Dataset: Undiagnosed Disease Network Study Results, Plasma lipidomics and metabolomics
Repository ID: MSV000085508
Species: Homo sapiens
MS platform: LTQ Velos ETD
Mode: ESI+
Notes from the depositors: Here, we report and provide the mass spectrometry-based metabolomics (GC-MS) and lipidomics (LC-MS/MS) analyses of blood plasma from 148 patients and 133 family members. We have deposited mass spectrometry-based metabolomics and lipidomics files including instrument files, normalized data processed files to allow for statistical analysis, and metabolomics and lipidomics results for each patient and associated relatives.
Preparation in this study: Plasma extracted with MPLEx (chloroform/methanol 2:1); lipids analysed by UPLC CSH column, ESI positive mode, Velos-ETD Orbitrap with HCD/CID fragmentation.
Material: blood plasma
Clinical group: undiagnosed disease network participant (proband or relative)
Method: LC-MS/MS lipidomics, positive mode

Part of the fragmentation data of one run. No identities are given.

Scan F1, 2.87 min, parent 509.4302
[MZ 356.1598 INT 100; MZ 154.0496 INT 33; MZ 478.4014 INT 29; MZ 357.0818 INT 4; MZ 123.0717 INT 3; MZ 427.0134 INT 2]

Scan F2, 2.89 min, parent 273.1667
[MZ 255.3018 INT 100; MZ 227.1209 INT 67; MZ 133.0653 INT 49; MZ 183.1711 INT 25; MZ 215.0493 INT 17; MZ 128.1065 INT 15; MZ 198.1873 INT 14; MZ 254.0482 INT 12; MZ 241.1679 INT 11; MZ 230.9571 INT 10; MZ 210.0470 INT 10; MZ 184.0510 INT 8; MZ 190.9136 INT 8; MZ 209.0739 INT 8]

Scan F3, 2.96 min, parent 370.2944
[MZ 123.0217 INT 100; MZ 154.0764 INT 43; MZ 199.1346 INT 31; MZ 217.1611 INT 17; MZ 81.0476 INT 16; MZ 98.1179 INT 14; MZ 339.2795 INT 11; MZ 324.1971 INT 5; MZ 257.3211 INT 3; MZ 233.2091 INT 3; MZ 135.1477 INT 3; MZ 311.2172 INT 3; MZ 243.0363 INT 3; MZ 149.1071 INT 3]

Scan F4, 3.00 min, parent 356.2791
[MZ 338.1871 INT 100; MZ 140.0454 INT 61; MZ 123.0020 INT 61; MZ 320.1944 INT 55; MZ 227.1047 INT 18; MZ 154.1376 INT 17; MZ 245.2935 INT 15; MZ 339.2308 INT 14; MZ 296.1695 INT 12; MZ 185.1195 INT 12; MZ 228.2145 INT 12; MZ 199.0006 INT 12; MZ 242.1699 INT 11; MZ 212.9878 INT 10]

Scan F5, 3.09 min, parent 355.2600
[MZ 337.2015 INT 100; MZ 319.2600 INT 56; MZ 245.1062 INT 27; MZ 241.1960 INT 25; MZ 227.0908 INT 23; MZ 213.1671 INT 20; MZ 255.1561 INT 12; MZ 295.2149 INT 11; MZ 159.0101 INT 10; MZ 209.0396 INT 10; MZ 309.2544 INT 9; MZ 273.0495 INT 9; MZ 299.1762 INT 9; MZ 199.1575 INT 8]

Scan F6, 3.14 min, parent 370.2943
[MZ 122.9914 INT 100; MZ 154.0341 INT 40; MZ 199.1328 INT 19; MZ 217.0189 INT 10; MZ 339.1460 INT 8; MZ 98.0925 INT 8; MZ 352.1798 INT 8; MZ 81.0839 INT 5; MZ 353.1647 INT 4; MZ 121.0343 INT 3; MZ 171.2086 INT 3; MZ 335.2623 INT 3; MZ 149.1097 INT 3; MZ 234.2251 INT 3]

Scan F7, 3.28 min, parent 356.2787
[MZ 123.0576 INT 100; MZ 140.1215 INT 71; MZ 338.1757 INT 24; MZ 154.0685 INT 22; MZ 286.0835 INT 22; MZ 81.1029 INT 12; MZ 199.1237 INT 11; MZ 325.3079 INT 9; MZ 339.2784 INT 9; MZ 185.1563 INT 7; MZ 311.1602 INT 7; MZ 298.2172 INT 7; MZ 310.0497 INT 7; MZ 162.1343 INT 5]

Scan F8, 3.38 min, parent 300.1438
[MZ 283.1901 INT 100; MZ 282.2836 INT 35; MZ 215.1141 INT 16; MZ 123.0729 INT 15; MZ 241.2053 INT 10; MZ 173.0780 INT 8; MZ 200.9357 INT 7; MZ 272.1849 INT 6; MZ 200.1042 INT 6; MZ 178.2315 INT 5; MZ 101.0826 INT 5; MZ 112.0806 INT 5; MZ 99.0173 INT 4; MZ 106.1244 INT 4]

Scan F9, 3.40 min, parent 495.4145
[MZ 356.2444 INT 100; MZ 140.0408 INT 80; MZ 342.2359 INT 72; MZ 464.3715 INT 44; MZ 154.1161 INT 27; MZ 437.2220 INT 25; MZ 477.2461 INT 22; MZ 478.1870 INT 13; MZ 413.0588 INT 10; MZ 450.9182 INT 10; MZ 439.3045 INT 9; MZ 465.3371 INT 8; MZ 435.2405 INT 7; MZ 440.2151 INT 7]

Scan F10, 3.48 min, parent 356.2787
[MZ 123.0317 INT 100; MZ 140.0674 INT 70; MZ 338.1912 INT 18; MZ 154.1624 INT 17; MZ 95.0590 INT 14; MZ 199.1701 INT 10; MZ 339.2110 INT 9; MZ 325.2425 INT 9; MZ 98.0749 INT 7; MZ 123.9942 INT 6; MZ 199.8934 INT 6; MZ 200.9504 INT 5; MZ 256.1996 INT 4; MZ 81.0879 INT 4]

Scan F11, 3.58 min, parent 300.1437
[MZ 283.1891 INT 100; MZ 282.2276 INT 47; MZ 268.1803 INT 27; MZ 239.8093 INT 15; MZ 254.2533 INT 12; MZ 258.1548 INT 11; MZ 243.8702 INT 7; MZ 173.1777 INT 7; MZ 187.9249 INT 6; MZ 170.2123 INT 6; MZ 71.0725 INT 5; MZ 217.1533 INT 5; MZ 112.1124 INT 4; MZ 151.0165 INT 4]

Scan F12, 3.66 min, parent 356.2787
[MZ 123.0754 INT 100; MZ 140.0048 INT 83; MZ 154.1411 INT 20; MZ 339.3180 INT 19; MZ 185.1305 INT 18; MZ 81.1130 INT 12; MZ 321.3286 INT 9; MZ 261.2650 INT 9; MZ 237.1938 INT 9; MZ 275.2121 INT 9; MZ 199.2340 INT 9; MZ 95.0983 INT 8; MZ 217.0899 INT 6; MZ 325.2513 INT 6]

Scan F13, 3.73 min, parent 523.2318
[MZ 438.2655 INT 100; MZ 437.2624 INT 62; MZ 465.1812 INT 20; MZ 385.2904 INT 14; MZ 168.1376 INT 11; MZ 504.4981 INT 9; MZ 154.1583 INT 9; MZ 107.9662 INT 9; MZ 387.1855 INT 8; MZ 97.9050 INT 8]

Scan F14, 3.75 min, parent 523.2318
[MZ 465.1203 INT 100; MZ 504.7407 INT 34; MZ 438.3293 INT 30; MZ 385.3585 INT 17; MZ 506.3031 INT 9; MZ 505.6049 INT 7; MZ 463.1767 INT 7; MZ 321.2867 INT 5; MZ 289.3316 INT 5; MZ 440.8907 INT 5; MZ 405.2681 INT 5; MZ 433.2761 INT 4; MZ 168.1475 INT 4; MZ 435.0279 INT 4]

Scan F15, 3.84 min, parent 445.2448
[MZ 427.3036 INT 100; MZ 271.1913 INT 68; MZ 429.1840 INT 40; MZ 409.3990 INT 35; MZ 399.2750 INT 27; MZ 385.2990 INT 26; MZ 315.2990 INT 8; MZ 391.4673 INT 8; MZ 283.3521 INT 8; MZ 386.0802 INT 7; MZ 413.3935 INT 7; MZ 363.0432 INT 7; MZ 333.2169 INT 7; MZ 253.1847 INT 7]

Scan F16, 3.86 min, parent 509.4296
[MZ 356.1761 INT 100; MZ 478.3800 INT 28; MZ 154.0256 INT 27; MZ 491.3956 INT 5; MZ 123.0858 INT 4; MZ 357.1183 INT 2]

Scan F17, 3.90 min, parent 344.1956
[MZ 285.2093 INT 100; MZ 327.1754 INT 37; MZ 284.2008 INT 32; MZ 286.2353 INT 29; MZ 326.2814 INT 28; MZ 85.1036 INT 22; MZ 300.1487 INT 17; MZ 312.1281 INT 12; MZ 263.0947 INT 10; MZ 123.0061 INT 10; MZ 259.1521 INT 7; MZ 243.0705 INT 5; MZ 87.0179 INT 4; MZ 327.8275 INT 4]

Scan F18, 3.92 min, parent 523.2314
[MZ 465.1296 INT 100; MZ 504.5801 INT 26; MZ 491.4003 INT 8; MZ 505.3368 INT 8; MZ 463.3836 INT 6; MZ 506.1336 INT 5; MZ 438.2513 INT 5; MZ 437.1368 INT 5; MZ 479.0690 INT 4; MZ 211.1039 INT 4; MZ 415.4131 INT 3; MZ 168.0260 INT 3; MZ 479.9768 INT 3; MZ 485.1277 INT 3]

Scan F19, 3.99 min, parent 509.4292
[MZ 356.2791 INT 100; MZ 478.3487 INT 33; MZ 154.0397 INT 29; MZ 491.4159 INT 4; MZ 357.1698 INT 4; MZ 123.0974 INT 2; MZ 449.2836 INT 2]

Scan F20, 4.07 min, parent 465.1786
[MZ 433.1131 INT 100; MZ 387.1597 INT 68; MZ 409.0839 INT 47; MZ 331.1261 INT 5; MZ 377.0847 INT 3]

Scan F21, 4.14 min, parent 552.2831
[MZ 433.1523 INT 100; MZ 465.1783 INT 74; MZ 387.1917 INT 66; MZ 331.1294 INT 35; MZ 409.1159 INT 27; MZ 377.0912 INT 25; MZ 393.0914 INT 10; MZ 164.9194 INT 9; MZ 325.7949 INT 7; MZ 185.2049 INT 7; MZ 351.9514 INT 7; MZ 498.1942 INT 6; MZ 399.3844 INT 6; MZ 191.8268 INT 5]

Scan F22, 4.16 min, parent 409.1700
[MZ 409.1746 INT 100; MZ 331.1302 INT 12; MZ 377.0912 INT 12; MZ 313.1200 INT 2; MZ 321.0288 INT 1; MZ 117.0099 INT 1; MZ 175.0153 INT 1]

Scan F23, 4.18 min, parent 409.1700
[MZ 377.0033 INT 100; MZ 331.0651 INT 68; MZ 391.1137 INT 2]

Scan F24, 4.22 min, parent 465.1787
[MZ 433.0747 INT 100; MZ 387.1168 INT 70; MZ 409.0090 INT 49; MZ 331.0593 INT 5; MZ 377.0457 INT 3]

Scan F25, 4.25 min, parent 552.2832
[MZ 433.1534 INT 100; MZ 387.1925 INT 67; MZ 465.1789 INT 63; MZ 331.1302 INT 41; MZ 409.1132 INT 22; MZ 377.0925 INT 15; MZ 93.1195 INT 6; MZ 268.7305 INT 6; MZ 369.1854 INT 6; MZ 101.9986 INT 6; MZ 351.9385 INT 5; MZ 253.0786 INT 5; MZ 112.9005 INT 5; MZ 383.1874 INT 5]

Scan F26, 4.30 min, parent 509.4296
[MZ 356.2285 INT 100; MZ 154.0686 INT 27; MZ 478.3497 INT 26; MZ 465.1876 INT 4; MZ 123.0534 INT 4; MZ 491.3421 INT 3; MZ 357.3582 INT 3; MZ 479.3925 INT 3]

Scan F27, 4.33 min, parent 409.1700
[MZ 377.0675 INT 100; MZ 331.1537 INT 69; MZ 353.1886 INT 3; MZ 391.2944 INT 3]

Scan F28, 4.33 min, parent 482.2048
[MZ 140.1430 INT 100; MZ 342.2617 INT 27; MZ 339.2495 INT 19; MZ 453.0859 INT 14; MZ 203.0096 INT 9; MZ 435.1234 INT 8; MZ 99.1275 INT 8; MZ 428.4624 INT 7; MZ 114.9950 INT 7; MZ 109.1033 INT 7; MZ 99.8714 INT 6]

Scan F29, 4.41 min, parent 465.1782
[MZ 433.0498 INT 100; MZ 387.0907 INT 70; MZ 409.0312 INT 25; MZ 331.0646 INT 6; MZ 376.9897 INT 3]

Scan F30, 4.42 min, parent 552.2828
[MZ 433.1530 INT 100; MZ 465.1787 INT 88; MZ 387.1920 INT 82; MZ 331.1306 INT 42; MZ 377.0905 INT 18; MZ 409.1202 INT 15; MZ 369.1851 INT 11; MZ 139.9353 INT 7; MZ 216.0280 INT 7; MZ 439.0981 INT 7; MZ 144.9870 INT 6; MZ 175.8640 INT 6; MZ 305.3643 INT 6; MZ 467.6748 INT 6]

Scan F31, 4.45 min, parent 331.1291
[MZ 275.0916 INT 100; MZ 174.9732 INT 80; MZ 231.0336 INT 45; MZ 83.0416 INT 13; MZ 227.0396 INT 10; MZ 180.9844 INT 7; MZ 101.0050 INT 7; MZ 313.1363 INT 3; MZ 301.0867 INT 2]

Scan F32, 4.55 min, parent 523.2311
[MZ 425.1411 INT 100; MZ 443.1507 INT 68; MZ 387.1871 INT 40; MZ 336.0720 INT 34; MZ 327.2727 INT 31; MZ 397.2285 INT 31; MZ 433.3526 INT 30; MZ 290.6956 INT 30; MZ 480.8460 INT 29; MZ 133.0415 INT 29; MZ 226.0800 INT 27; MZ 209.9826 INT 27; MZ 353.0912 INT 27; MZ 359.3872 INT 26]

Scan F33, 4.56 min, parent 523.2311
[MZ 465.1286 INT 100; MZ 463.1153 INT 24; MZ 485.1402 INT 18; MZ 504.4687 INT 9; MZ 487.2368 INT 5; MZ 505.2819 INT 4; MZ 370.4388 INT 4; MZ 137.0591 INT 4; MZ 467.2299 INT 4; MZ 464.0604 INT 4; MZ 465.7797 INT 3; MZ 294.9028 INT 2; MZ 441.0495 INT 2; MZ 123.0406 INT 2]

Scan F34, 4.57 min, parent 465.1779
[MZ 433.1125 INT 100; MZ 387.1434 INT 69; MZ 409.0602 INT 34; MZ 331.0998 INT 4; MZ 447.2242 INT 4; MZ 377.1181 INT 3]

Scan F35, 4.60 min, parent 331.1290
[MZ 275.0670 INT 100; MZ 174.9481 INT 85; MZ 230.9902 INT 42; MZ 83.0431 INT 16; MZ 227.0612 INT 9; MZ 101.0354 INT 6; MZ 181.0260 INT 6; MZ 301.0781 INT 2]

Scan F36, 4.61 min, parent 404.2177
[MZ 386.2628 INT 100; MZ 387.2391 INT 69; MZ 359.3611 INT 27; MZ 369.0514 INT 27; MZ 344.1675 INT 24; MZ 348.1318 INT 22; MZ 349.1181 INT 15; MZ 201.0806 INT 12; MZ 346.8762 INT 12; MZ 224.7999 INT 10; MZ 191.1782 INT 10; MZ 319.1728 INT 8; MZ 290.1970 INT 6; MZ 322.2592 INT 6]

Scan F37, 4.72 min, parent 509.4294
[MZ 356.3061 INT 100; MZ 478.4194 INT 32; MZ 154.0766 INT 31; MZ 453.1360 INT 14; MZ 491.1096 INT 4; MZ 357.3277 INT 3; MZ 123.1396 INT 2]

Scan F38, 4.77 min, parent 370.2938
[MZ 123.0425 INT 100; MZ 314.1606 INT 70; MZ 154.1776 INT 41; MZ 199.1917 INT 26; MZ 313.2143 INT 22; MZ 311.3660 INT 15; MZ 217.0796 INT 9; MZ 98.0786 INT 8; MZ 339.2565 INT 7; MZ 209.1375 INT 4; MZ 85.0203 INT 4; MZ 95.0790 INT 4; MZ 257.8272 INT 3; MZ 335.2574 INT 3]

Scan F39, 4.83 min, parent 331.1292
[MZ 275.0598 INT 100; MZ 174.9401 INT 83; MZ 231.0919 INT 35; MZ 313.2310 INT 20; MZ 83.0787 INT 18; MZ 227.0449 INT 16; MZ 181.1362 INT 15; MZ 285.2614 INT 9; MZ 255.0797 INT 8; MZ 299.2266 INT 7; MZ 271.0532 INT 6; MZ 101.0103 INT 6; MZ 303.1954 INT 6; MZ 269.3273 INT 5]

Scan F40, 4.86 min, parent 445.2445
[MZ 427.4089 INT 100; MZ 428.9329 INT 51; MZ 409.3361 INT 27; MZ 385.0258 INT 24; MZ 363.0414 INT 23; MZ 395.0184 INT 17; MZ 387.0345 INT 15; MZ 389.2023 INT 15; MZ 436.8328 INT 14; MZ 333.0098 INT 12; MZ 359.8874 INT 12; MZ 396.1378 INT 11; MZ 426.3560 INT 11; MZ 402.0201 INT 10]

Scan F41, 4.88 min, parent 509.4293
[MZ 356.2675 INT 100; MZ 154.0589 INT 31; MZ 478.3491 INT 31; MZ 453.1837 INT 6; MZ 491.3853 INT 4; MZ 357.2579 INT 3; MZ 123.0972 INT 2]

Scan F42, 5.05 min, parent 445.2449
[MZ 427.1364 INT 100; MZ 429.0916 INT 95; MZ 385.0447 INT 74; MZ 409.3298 INT 44; MZ 399.2583 INT 43; MZ 362.8558 INT 36; MZ 387.1109 INT 34; MZ 360.8167 INT 33; MZ 332.9817 INT 27; MZ 369.2387 INT 22; MZ 436.7522 INT 19; MZ 389.2744 INT 19; MZ 341.0915 INT 14; MZ 400.1440 INT 13]

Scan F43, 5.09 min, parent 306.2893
[MZ 221.0497 INT 100; MZ 125.0818 INT 59; MZ 288.2516 INT 48; MZ 247.9809 INT 38; MZ 289.2187 INT 20; MZ 274.1929 INT 19; MZ 261.2034 INT 14; MZ 107.1246 INT 13; MZ 262.0526 INT 13; MZ 190.9867 INT 8; MZ 195.1060 INT 7; MZ 251.0440 INT 7; MZ 129.0102 INT 7; MZ 224.0386 INT 5]

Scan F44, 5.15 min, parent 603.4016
[MZ 287.2360 INT 100; MZ 155.0102 INT 55; MZ 269.2261 INT 49; MZ 361.2732 INT 27; MZ 441.2397 INT 22; MZ 203.1794 INT 16; MZ 189.1633 INT 15; MZ 259.2421 INT 9; MZ 317.0633 INT 9; MZ 175.1474 INT 8; MZ 245.2251 INT 7; MZ 133.0862 INT 5; MZ 243.2136 INT 5; MZ 286.9890 INT 4]

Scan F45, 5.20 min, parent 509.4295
[MZ 356.2559 INT 100; MZ 154.0810 INT 29; MZ 478.4145 INT 27; MZ 453.1204 INT 10; MZ 123.0446 INT 4; MZ 491.3903 INT 2]

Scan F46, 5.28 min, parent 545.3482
[MZ 509.4365 INT 100; MZ 485.2177 INT 9; MZ 527.5250 INT 8; MZ 461.4594 INT 7; MZ 463.2185 INT 6; MZ 346.0354 INT 6; MZ 526.5077 INT 6; MZ 199.2268 INT 6; MZ 184.1056 INT 6; MZ 419.3224 INT 5; MZ 433.3775 INT 5; MZ 487.1830 INT 4; MZ 385.0930 INT 4; MZ 489.2359 INT 4]

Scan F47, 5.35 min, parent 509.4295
[MZ 356.1891 INT 100; MZ 478.2840 INT 32; MZ 154.0468 INT 29; MZ 453.1528 INT 19; MZ 454.1718 INT 4; MZ 123.1006 INT 4; MZ 491.2348 INT 3; MZ 357.2104 INT 2]

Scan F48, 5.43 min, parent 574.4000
[MZ 375.1724 INT 100; MZ 431.2328 INT 73; MZ 487.3055 INT 20; MZ 455.1770 INT 19; MZ 133.0849 INT 13; MZ 386.7110 INT 11; MZ 408.6545 INT 11; MZ 371.1679 INT 11; MZ 380.1452 INT 10; MZ 190.1262 INT 10; MZ 255.0513 INT 9; MZ 112.0163 INT 9; MZ 99.1125 INT 9; MZ 137.1668 INT 9]

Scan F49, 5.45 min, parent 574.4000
[MZ 487.2104 INT 100; MZ 557.3423 INT 60; MZ 556.2374 INT 54; MZ 515.2438 INT 21; MZ 514.1150 INT 18; MZ 517.2916 INT 18; MZ 491.8647 INT 17; MZ 431.3005 INT 16; MZ 542.3912 INT 15; MZ 538.3480 INT 13; MZ 516.3626 INT 12; MZ 471.2027 INT 11; MZ 489.1526 INT 10; MZ 336.1960 INT 8]

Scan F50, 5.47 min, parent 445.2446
[MZ 427.3117 INT 100; MZ 409.2056 INT 57; MZ 385.1006 INT 31; MZ 417.3243 INT 29; MZ 429.1451 INT 23; MZ 387.0883 INT 22; MZ 362.7955 INT 22; MZ 208.1541 INT 18; MZ 401.1828 INT 18; MZ 399.3007 INT 16; MZ 428.4678 INT 16; MZ 410.1304 INT 14; MZ 361.0739 INT 12; MZ 333.2068 INT 10]

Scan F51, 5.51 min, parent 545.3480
[MZ 509.3812 INT 100; MZ 485.1356 INT 17; MZ 433.3461 INT 9; MZ 527.2882 INT 9; MZ 184.0112 INT 9; MZ 305.3812 INT 8; MZ 463.3162 INT 8; MZ 429.1348 INT 8; MZ 512.9865 INT 7; MZ 370.3590 INT 7; MZ 387.2015 INT 6; MZ 487.3126 INT 6; MZ 465.0165 INT 5; MZ 442.7259 INT 5]

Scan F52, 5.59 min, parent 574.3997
[MZ 375.1711 INT 100; MZ 431.2345 INT 60; MZ 455.1856 INT 20; MZ 487.2949 INT 18; MZ 149.8074 INT 8; MZ 395.6567 INT 8; MZ 208.8993 INT 8; MZ 491.1257 INT 8; MZ 246.1826 INT 7; MZ 297.9821 INT 7; MZ 515.0038 INT 7]

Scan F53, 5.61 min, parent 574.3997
[MZ 487.3264 INT 100; MZ 556.4587 INT 32; MZ 431.2863 INT 18; MZ 555.4362 INT 17; MZ 557.3632 INT 15; MZ 516.3010 INT 13; MZ 538.3344 INT 13; MZ 514.3993 INT 12; MZ 455.1768 INT 11; MZ 517.2510 INT 9; MZ 541.4122 INT 7; MZ 488.9623 INT 6; MZ 537.4454 INT 6; MZ 493.1224 INT 6]

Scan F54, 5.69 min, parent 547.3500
[MZ 530.3367 INT 100; MZ 509.4020 INT 58; MZ 529.4482 INT 50; MZ 487.2589 INT 42; MZ 538.6660 INT 31; MZ 488.2601 INT 30; MZ 528.6025 INT 24; MZ 511.3315 INT 22; MZ 515.3431 INT 14; MZ 489.3252 INT 12; MZ 512.4072 INT 11; MZ 446.4013 INT 8; MZ 435.2570 INT 8; MZ 362.3005 INT 8]

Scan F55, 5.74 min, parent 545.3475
[MZ 509.3576 INT 100; MZ 526.7323 INT 32; MZ 184.0149 INT 25; MZ 527.5123 INT 19; MZ 485.2342 INT 18; MZ 515.4816 INT 8; MZ 371.0923 INT 8; MZ 502.1292 INT 7; MZ 166.8480 INT 6; MZ 429.3659 INT 6; MZ 388.9299 INT 6; MZ 513.3145 INT 6; MZ 243.0411 INT 5; MZ 185.0118 INT 5]

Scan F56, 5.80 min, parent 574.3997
[MZ 487.2351 INT 100; MZ 431.2264 INT 35; MZ 451.3360 INT 26; MZ 452.4674 INT 19; MZ 556.4918 INT 19; MZ 455.1694 INT 12; MZ 420.4212 INT 10; MZ 557.3687 INT 9; MZ 555.4509 INT 8; MZ 419.3983 INT 7; MZ 541.3656 INT 6; MZ 516.2474 INT 5; MZ 514.3058 INT 4; MZ 521.4279 INT 4]

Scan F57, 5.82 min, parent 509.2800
[MZ 356.1837 INT 100; MZ 453.1400 INT 97; MZ 154.0110 INT 33; MZ 478.3764 INT 31; MZ 491.4800 INT 4; MZ 438.3020 INT 3; MZ 454.2399 INT 3]

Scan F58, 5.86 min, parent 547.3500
[MZ 530.3691 INT 100; MZ 529.3213 INT 64; MZ 538.2251 INT 39; MZ 487.2780 INT 35; MZ 509.4215 INT 28; MZ 488.2621 INT 28; MZ 538.8622 INT 21; MZ 528.4583 INT 17; MZ 504.2503 INT 12; MZ 503.3683 INT 12; MZ 515.3654 INT 10; MZ 164.8408 INT 9; MZ 511.2892 INT 8; MZ 432.4384 INT 8]

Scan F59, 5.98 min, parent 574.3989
[MZ 487.1674 INT 100; MZ 431.2193 INT 27; MZ 556.4501 INT 9; MZ 488.0619 INT 5; MZ 555.3646 INT 4; MZ 514.1557 INT 4; MZ 455.0816 INT 3; MZ 557.3168 INT 3; MZ 516.2902 INT 2; MZ 415.1806 INT 2]

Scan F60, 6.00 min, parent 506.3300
[MZ 433.2400 INT 100; MZ 377.1772 INT 66; MZ 489.3027 INT 64; MZ 376.1740 INT 37; MZ 432.2367 INT 30; MZ 184.0730 INT 25; MZ 375.1737 INT 7; MZ 488.4801 INT 4; MZ 268.2640 INT 3; MZ 242.9564 INT 2]
